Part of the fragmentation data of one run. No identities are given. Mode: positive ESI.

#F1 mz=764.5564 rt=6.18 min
175.134 100
233.177 98
117.090 93
291.217 70
204.154 69
137.106 68
101.092 48
195.150 47
108.083 44
262.198 42
87.044 34
320.241 25
166.131 23
224.170 23

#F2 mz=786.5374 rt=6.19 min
786.539 100
784.061 6
783.629 6
365.135 5
776.091 5
783.873 5
337.107 5
357.256 5
157.129 4
784.561 4
219.131 4
294.138 4
118.095 4
619.411 4

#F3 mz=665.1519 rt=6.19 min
117.089 100
166.127 85
157.120 60
204.153 45
337.105 44
175.132 44
108.083 43
663.455 38
291.217 36
137.107 34
101.093 32
607.381 32
115.076 28
541.395 26

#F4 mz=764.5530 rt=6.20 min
175.133 100
117.088 52
204.154 49
233.179 40
137.106 31
157.121 28
262.203 24
108.086 21
291.222 20
115.072 19
166.129 16
367.271 13
761.582 12
329.242 12

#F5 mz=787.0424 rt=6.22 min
787.040 100
785.537 17
784.537 11
784.449 4
783.192 4
186.122 4
337.102 4
567.400 3
302.204 3
418.302 3
536.328 3
323.182 3
723.777 3
427.288 3

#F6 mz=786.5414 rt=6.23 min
786.539 100
485.355 8
337.102 6
215.140 6
783.593 5
785.005 5
784.044 5
617.475 4
783.549 4
331.725 4
366.144 4
186.125 4
339.219 3
473.316 3

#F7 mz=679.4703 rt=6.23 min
365.136 100
337.105 54
366.136 10
338.111 9
367.137 7
438.283 4
447.300 4
447.806 4
117.089 4
364.258 4
409.264 4
253.805 4
350.258 4
267.173 3

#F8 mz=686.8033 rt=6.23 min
686.804 100
115.076 10
337.120 10
194.108 10
247.831 10
338.112 10
605.842 10
467.802 9
155.075 9
175.158 9
247.035 9
684.429 9
169.024 8
661.446 8

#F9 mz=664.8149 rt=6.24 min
99.076 100
117.089 97
175.133 86
108.083 58
233.179 48
87.038 47
204.153 37
115.072 36
176.135 36
551.332 35
291.217 33
541.401 32
607.393 28
215.166 25

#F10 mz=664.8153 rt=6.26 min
108.084 100
137.107 81
175.133 80
233.173 72
117.088 58
166.126 54
291.218 44
195.149 38
87.041 31
99.077 28
115.075 27
157.124 26
262.201 22
607.388 18

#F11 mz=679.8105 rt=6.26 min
365.138 100
337.108 60
366.142 19
267.179 10
338.109 8
273.186 6
175.139 6
247.157 6
409.257 6
286.860 6
496.831 5
339.100 5
563.390 5
234.181 4

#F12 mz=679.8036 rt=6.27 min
365.139 100
337.105 51
366.138 34
338.109 17
574.388 7
267.181 7
380.243 5
186.122 4
467.303 4
467.819 4
99.078 4
496.322 4
244.166 3
175.131 3

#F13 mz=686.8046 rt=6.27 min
686.804 100
233.170 20
101.092 19
337.110 17
679.451 17
241.133 14
331.728 13
244.166 13
75.042 12
300.151 12
337.147 12
378.716 12
401.807 12
559.022 12

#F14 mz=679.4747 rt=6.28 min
365.137 100
337.104 56
366.137 29
338.102 11
233.175 8
117.091 7
496.336 7
267.176 7
438.275 7
367.144 7
101.091 6
235.169 5
286.862 4
663.455 4

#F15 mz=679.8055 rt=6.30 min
365.138 100
337.109 47
366.138 24
338.115 20
367.146 9
554.374 8
215.147 7
663.458 7
247.830 7
186.121 6
400.264 5
677.490 5
366.193 5
409.770 5

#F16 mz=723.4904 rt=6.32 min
663.456 100
664.456 68
607.388 60
551.329 40
685.433 37
495.268 30
608.394 25
439.206 20
686.437 19
496.267 18
665.452 14
552.329 13
609.392 8
553.328 7

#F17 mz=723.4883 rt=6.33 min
663.454 100
607.394 52
664.455 45
685.435 43
551.331 30
608.396 25
495.267 23
665.459 17
439.204 14
686.440 13
496.272 9
723.487 7
383.144 5
552.341 4

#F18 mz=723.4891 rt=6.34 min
663.454 100
664.457 52
685.431 42
551.329 38
607.390 37
495.267 25
608.392 19
686.431 12
496.273 11
439.203 9
552.335 9
665.461 8
383.138 6
666.464 4

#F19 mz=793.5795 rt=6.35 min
117.089 100
291.218 78
233.174 65
175.133 56
262.196 49
108.085 39
137.106 32
204.156 31
157.119 28
231.162 24
425.318 23
234.177 20
115.075 19
291.717 17

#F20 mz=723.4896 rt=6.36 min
663.456 100
607.390 47
664.459 46
685.435 41
551.331 28
495.269 24
608.398 20
686.441 15
665.463 12
552.333 11
383.146 8
496.273 8
440.204 5
439.211 4

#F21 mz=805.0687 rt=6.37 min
175.133 100
215.145 94
186.124 80
273.189 73
244.165 65
117.089 61
447.294 58
157.104 50
737.496 45
621.415 43
505.340 42
233.180 40
302.710 40
331.234 37

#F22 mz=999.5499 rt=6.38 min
337.105 100
338.109 14
685.439 13
175.133 9
686.434 5
159.151 5
117.090 5
685.496 5
233.180 5
291.219 4
262.194 4
118.096 4
349.266 4
663.453 3

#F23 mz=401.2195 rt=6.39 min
352.679 100
353.678 46
378.004 39
353.180 29
399.311 18
389.713 17
115.961 14
354.181 11
386.999 11
159.971 9
163.074 9
390.204 9
348.002 8
358.991 8

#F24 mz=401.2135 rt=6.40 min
352.680 100
353.181 46
378.003 45
379.001 27
360.195 25
399.317 20
163.076 19
354.181 17
337.990 11
347.985 11
369.010 11
353.679 11
177.983 10
354.674 10

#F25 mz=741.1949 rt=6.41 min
299.063 100
503.106 65
429.089 39
359.031 37
355.070 28
504.117 28
300.061 27
505.106 24
415.037 24
301.060 22
281.050 20
149.045 19
239.094 17
225.044 15

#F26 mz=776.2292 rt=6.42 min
355.073 100
371.104 93
223.065 57
356.069 53
299.064 42
429.091 36
357.071 33
297.087 31
359.027 30
445.126 30
503.105 29
281.051 25
430.090 25
664.451 25

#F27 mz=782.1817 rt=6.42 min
782.187 100
663.458 33
373.105 23
299.090 15
505.103 15
446.123 15
371.100 14
608.398 13
298.081 13
285.198 12
431.082 12
225.048 11
355.075 11
284.053 11

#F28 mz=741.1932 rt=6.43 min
299.062 100
429.091 59
503.106 43
300.064 27
431.087 26
430.091 23
504.102 21
505.115 20
359.031 20
355.072 19
239.095 18
301.059 18
415.043 17
360.031 17

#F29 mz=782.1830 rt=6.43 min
782.192 100
357.076 46
117.088 25
663.477 21
303.057 20
374.098 20
778.562 20
607.384 19
663.448 19
355.065 17
124.079 17
356.065 17
372.105 17
373.096 16

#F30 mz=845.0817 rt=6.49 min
845.077 100
843.552 23
842.541 21
842.603 21
841.544 18
181.991 16
337.104 16
783.337 15
842.098 15
166.120 15
798.468 13
714.947 13
275.195 12
677.466 12

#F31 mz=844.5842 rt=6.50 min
844.579 100
842.610 10
302.194 7
337.110 6
521.288 6
282.137 5
369.255 5
842.095 5
133.928 5
621.418 5
691.016 5
173.948 4
357.098 4
231.154 4

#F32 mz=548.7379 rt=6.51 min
117.089 100
233.173 95
175.132 67
321.205 32
323.156 28
494.004 28
539.286 25
108.083 25
176.135 25
337.097 25
166.130 24
251.057 24
261.925 24
298.992 24

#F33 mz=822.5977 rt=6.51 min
175.134 100
233.175 54
262.198 53
137.105 51
108.084 41
291.220 41
117.088 41
115.072 34
204.152 28
320.738 26
101.094 24
157.120 23
309.226 22
159.136 21

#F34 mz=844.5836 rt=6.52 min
844.585 100
244.168 9
215.138 7
842.606 7
175.136 5
737.473 5
841.914 5
389.793 5
117.090 4
447.291 4
391.141 4
427.267 4
195.085 4
318.867 4

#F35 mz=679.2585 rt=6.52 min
365.137 100
337.106 56
366.144 27
338.109 11
367.146 4
677.463 4
448.334 3
175.128 3
525.335 3

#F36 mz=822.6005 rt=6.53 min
175.131 100
233.175 94
262.197 87
117.088 64
108.084 52
204.155 46
291.219 41
137.105 38
157.123 35
115.073 34
166.127 32
195.151 23
101.093 22
224.168 21

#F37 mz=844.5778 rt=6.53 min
844.582 100
842.106 10
337.106 9
841.529 7
365.135 4
842.598 4
697.261 4
578.826 4
564.380 4
782.011 4
371.089 4
679.522 4
387.237 3
504.222 3

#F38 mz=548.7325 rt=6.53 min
117.088 100
108.088 58
533.507 44
209.100 39
137.101 32
229.007 31
313.288 31
524.412 30
213.054 29
341.281 29
175.127 28
432.098 28
233.087 26
411.992 26

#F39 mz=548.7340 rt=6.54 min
117.088 100
175.132 59
291.217 51
115.072 49
233.175 46
292.218 40
137.107 39
278.266 35
108.084 31
494.011 30
99.076 28
204.157 28
337.104 27
281.948 24

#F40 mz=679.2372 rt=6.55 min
365.139 100
337.103 54
366.138 16
338.107 11
339.109 9
367.141 6
247.831 6
539.404 5
117.087 4
663.465 4
677.445 4
618.331 4
677.417 4
215.145 4

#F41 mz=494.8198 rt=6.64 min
489.806 100
471.793 39
406.789 25
408.778 21
426.800 18
336.803 18
487.810 18
381.806 18
490.802 14
208.885 13
425.811 13
318.795 12
475.402 12
290.795 11

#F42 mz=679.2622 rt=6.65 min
365.137 100
337.102 39
366.140 17
108.086 8
338.110 8
233.171 5
676.480 4
291.215 4
367.128 3

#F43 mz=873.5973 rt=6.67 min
873.597 100
871.619 18
870.611 18
337.094 14
215.144 12
179.072 12
871.108 10
870.115 10
460.921 9
550.472 9
214.137 9
490.945 9
186.125 9
827.046 9

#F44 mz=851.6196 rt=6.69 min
117.089 100
233.176 89
175.130 87
204.152 40
291.217 34
99.076 34
262.198 32
115.072 23
137.109 23
349.264 22
320.249 21
157.122 21
847.369 15
101.092 14

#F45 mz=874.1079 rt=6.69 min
874.102 100
871.631 13
872.598 12
795.530 10
244.177 10
738.512 9
871.126 9
79.060 7
280.906 7
313.181 7
806.806 7
737.516 7
872.114 7
229.869 7

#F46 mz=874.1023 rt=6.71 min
874.100 100
872.598 24
871.631 12
737.487 11
822.553 10
871.117 10
582.894 9
679.456 8
311.710 8
447.281 8
736.031 7
872.150 7
866.628 7
601.490 7

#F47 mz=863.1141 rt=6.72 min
273.188 100
175.130 58
186.125 55
244.170 50
302.209 44
233.173 38
115.073 29
101.094 27
679.440 25
99.081 23
737.498 23
389.255 23
505.340 23
447.291 22

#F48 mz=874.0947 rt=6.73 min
871.621 100
273.184 54
862.607 53
763.932 45
872.082 45
525.194 43
367.162 41
115.071 37
175.131 37
822.647 36
535.152 35
383.356 34
447.300 34
564.078 34

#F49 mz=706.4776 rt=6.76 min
365.136 100
706.481 91
366.143 27
175.134 19
99.080 15
233.181 11
251.054 10
194.084 9
525.868 9
340.729 9
415.750 9
420.346 9
233.110 8
235.160 8

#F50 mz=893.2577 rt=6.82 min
355.069 100
371.104 89
429.086 41
373.092 34
445.122 30
299.070 29
360.027 26
356.072 24
372.099 18
446.117 17
239.094 16
415.032 15
430.094 14
431.085 14

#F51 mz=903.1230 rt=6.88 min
903.126 100
900.146 29
900.649 13
901.616 13
215.147 11
389.285 10
901.165 8
331.219 6
421.235 6
172.063 6
337.108 6
718.376 6
308.164 5
815.855 5

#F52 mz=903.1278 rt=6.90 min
903.123 100
900.153 11
901.602 10
900.650 10
900.796 9
337.107 8
901.170 8
517.007 8
177.012 7
330.778 7
505.409 7
187.020 7
116.075 7
621.419 7

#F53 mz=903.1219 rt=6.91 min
903.122 100
901.141 14
505.338 14
900.648 13
563.376 12
117.075 9
206.142 9
432.069 8
819.058 7
900.165 7
246.122 7
528.247 7
302.213 6
619.130 6

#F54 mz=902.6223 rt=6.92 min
902.615 100
900.137 23
900.634 16
447.295 7
360.251 7
621.410 6
622.436 6
302.206 6
448.306 6
846.567 6
117.086 5
183.104 5
371.182 5
674.972 5

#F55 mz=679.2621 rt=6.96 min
365.137 100
337.108 45
366.140 16
338.114 12
117.086 5
677.410 5
625.377 4
633.070 3

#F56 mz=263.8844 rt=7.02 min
262.138 100
244.888 14
262.170 10
148.052 8
194.868 7
222.866 7
254.896 6
116.956 5
240.872 5
245.903 5
235.864 5
256.130 5
137.136 5
191.878 5

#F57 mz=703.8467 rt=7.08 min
365.137 100
233.176 37
175.131 32
101.093 20
108.083 20
117.089 17
166.125 17
291.217 16
309.217 11
87.042 10
430.069 10
475.313 10
253.049 10
338.110 10

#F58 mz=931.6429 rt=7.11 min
931.642 100
929.652 16
215.145 12
563.385 12
175.136 10
929.156 9
233.189 7
868.642 7
186.130 7
300.071 7
737.498 7
281.102 7
853.583 7
542.676 6

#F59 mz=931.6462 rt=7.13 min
931.643 100
929.672 23
929.171 17
490.096 9
737.505 9
916.033 8
337.116 8
852.046 8
273.193 7
270.713 6
606.386 6
465.797 6
921.140 6
175.130 6

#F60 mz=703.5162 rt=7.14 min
365.135 100
117.089 29
175.134 22
349.254 19
108.085 17
100.081 14
233.175 12
417.287 10
161.079 9
116.084 9
174.102 9
350.266 9
118.095 9
206.141 9

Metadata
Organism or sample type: Homo sapiens
Mass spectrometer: maXis
Clinical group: healthy
Material: feces
Title: DrugMetabolism
Tags: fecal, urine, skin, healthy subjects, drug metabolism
